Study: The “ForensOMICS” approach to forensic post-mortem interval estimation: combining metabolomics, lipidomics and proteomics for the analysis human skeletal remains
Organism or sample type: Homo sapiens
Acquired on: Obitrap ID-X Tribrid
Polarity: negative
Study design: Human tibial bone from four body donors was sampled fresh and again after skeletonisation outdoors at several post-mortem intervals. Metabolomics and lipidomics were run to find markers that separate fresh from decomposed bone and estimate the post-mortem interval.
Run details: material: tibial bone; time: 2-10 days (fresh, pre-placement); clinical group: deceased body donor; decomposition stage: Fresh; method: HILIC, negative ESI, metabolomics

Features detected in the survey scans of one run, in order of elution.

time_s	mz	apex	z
464	831.688	8.3e4	-
464	749.577	7.5e4	-
464	583.440	6.5e4	-
464	724.439	4.9e4	-
464	701.495	4.4e4	-
465	836.614	8.2e4	-
465	708.453	7.4e4	-
465	1081.999	6.9e4	1
465	653.504	4.6e4	-
465	808.626	3.8e4	-
465	489.342	3.7e4	-
465	384.872	3.2e4	-
466	919.705	6.1e4	-
466	829.575	5.1e4	-
466	612.517	4.9e4	-
466	785.588	3.4e4	-
466	786.839	3.4e4	-
467	913.585	1.5e5	1
467	724.869	5.2e4	-
467	981.570	7.4e4	1
467	767.580	6.5e4	1
467	835.567	4.7e4	-
467	570.509	4.1e4	-
467	1049.557	3.8e4	1
468	599.326	4.4e4	1
468	919.597	3.7e4	-
468	401.923	3.1e4	-
469	742.536	5.3e4	1
469	855.593	5.2e4	-
469	1137.006	3.7e4	-
469	833.610	3.4e4	1
469	487.377	3.0e4	-
469	750.541	5.0e4	-
469	721.409	4.4e4	-
469	722.405	4.0e4	1
469	421.279	3.4e4	-
469	1136.004	3.1e4	-
470	873.666	1.4e5	1
470	560.346	9.9e4	-
470	531.370	5.8e4	1
470	792.572	5.0e4	1
470	602.499	4.2e4	-
470	708.824	3.8e4	-
470	941.652	3.7e4	1
470	721.560	3.5e4	-
470	954.648	3.4e4	-
470	840.469	3.1e4	-
470	878.552	3.1e4	1
470	830.547	4.2e4	-
470	453.924	3.4e4	-
471	529.424	7.5e4	1
471	647.534	7.1e4	1
471	753.544	6.9e4	1
471	698.583	5.2e4	-
471	873.607	5.1e4	1
471	681.504	4.1e4	-
471	730.327	3.9e4	1
471	445.219	3.7e4	-
471	797.591	3.5e4	1
471	759.575	3.2e4	1
471	394.261	1.2e5	-
471	815.625	9.3e4	1
471	708.612	9.2e4	1
471	646.853	5.3e4	-
471	484.328	4.9e4	-
471	755.351	4.2e4	-
471	773.376	3.9e4	-
471	797.398	3.8e4	-
471	782.828	3.3e4	-
471	488.890	3.1e4	-
471	780.564	3.0e4	-
472	847.651	1.0e5	1
472	831.558	6.2e4	-
472	466.300	4.4e4	-
472	535.383	3.9e4	-
472	561.345	3.1e4	-
472	880.661	3.1e4	-
472	488.322	3.0e4	-
473	439.281	9.3e4	-
473	829.641	9.0e4	1
473	517.297	8.9e4	-
473	795.591	7.7e4	-
473	607.455	7.1e4	1
473	857.597	7.0e4	1
473	798.423	6.0e4	-
473	633.342	5.8e4	-
473	751.408	5.6e4	-
473	605.334	5.4e4	-
473	762.455	5.3e4	-
473	597.426	4.8e4	-
473	877.549	4.7e4	-
473	752.409	4.6e4	-
473	563.502	3.7e4	-
473	411.268	3.7e4	-
473	634.539	3.4e4	-
473	838.597	3.2e4	-
473	452.860	3.1e4	-
473	841.566	3.1e4	-
474	788.578	1.3e5	-
474	651.473	4.3e4	1
